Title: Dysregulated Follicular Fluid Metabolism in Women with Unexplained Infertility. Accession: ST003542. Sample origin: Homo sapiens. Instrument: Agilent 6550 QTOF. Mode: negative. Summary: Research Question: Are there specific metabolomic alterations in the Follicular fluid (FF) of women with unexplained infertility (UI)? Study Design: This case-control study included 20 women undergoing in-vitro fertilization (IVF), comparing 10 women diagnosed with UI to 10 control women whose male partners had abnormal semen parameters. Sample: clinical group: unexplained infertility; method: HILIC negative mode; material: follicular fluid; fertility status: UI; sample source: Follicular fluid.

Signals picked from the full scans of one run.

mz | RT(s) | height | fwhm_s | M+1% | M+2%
667.011 | 15 | 8.7e2 | 12 | - | -
290.983 | 15 | 8.6e2 | 15 | - | -
663.004 | 15 | 7.3e2 | 15 | - | -
681.016 | 20 | 9.0e2 | 17 | - | -
695.016 | 20 | 8.5e2 | 43 | - | -
927.019 | 20 | 8.5e2 | 12 | - | -
699.010 | 21 | 1.0e3 | 33 | - | -
763.017 | 21 | 9.3e2 | 34 | - | -
470.996 | 21 | 6.7e2 | 11 | - | -
388.989 | 21 | 6.1e2 | 12 | - | -
992.039 | 21 | 5.8e2 | 12 | - | -
907.024 | 22 | 9.3e2 | 33 | - | -
340.984 | 22 | 8.2e2 | 11 | - | -
329.228 | 22 | 8.1e2 | 37 | - | -
318.058 | 22 | 8.0e2 | 11 | - | -
906.030 | 22 | 7.1e2 | 44 | - | -
615.002 | 22 | 7.0e2 | 27 | - | -
383.172 | 23 | 1.0e3 | 14 | - | -
711.005 | 23 | 8.4e2 | 13 | - | -
831.022 | 23 | 8.2e2 | 12 | - | -
755.005 | 23 | 8.1e2 | 17 | - | -
599.009 | 23 | 7.8e2 | 12 | - | -
304.057 | 23 | 7.2e2 | 13 | - | -
876.030 | 23 | 7.2e2 | 43 | - | -
511.000 | 23 | 6.8e2 | 11 | - | -
840.018 | 23 | 6.7e2 | 12 | - | -
986.025 | 23 | 5.6e2 | 15 | - | -
880.030 | 24 | 9.0e2 | 38 | - | -
629.001 | 24 | 8.4e2 | 25 | - | -
424.088 | 24 | 6.6e2 | 13 | - | -
769.006 | 25 | 1.0e3 | 33 | - | -
665.014 | 25 | 9.8e2 | 12 | - | -
709.012 | 25 | 9.2e2 | 35 | - | -
697.011 | 25 | 8.9e2 | 51 | - | -
863.015 | 25 | 8.7e2 | 34 | - | -
884.036 | 25 | 7.3e2 | 25 | - | -
254.041 | 26 | 9.2e2 | 11 | - | -
619.002 | 26 | 8.3e2 | 32 | - | -
182.986 | 26 | 8.3e2 | 21 | - | -
946.033 | 26 | 8.2e2 | 25 | - | -
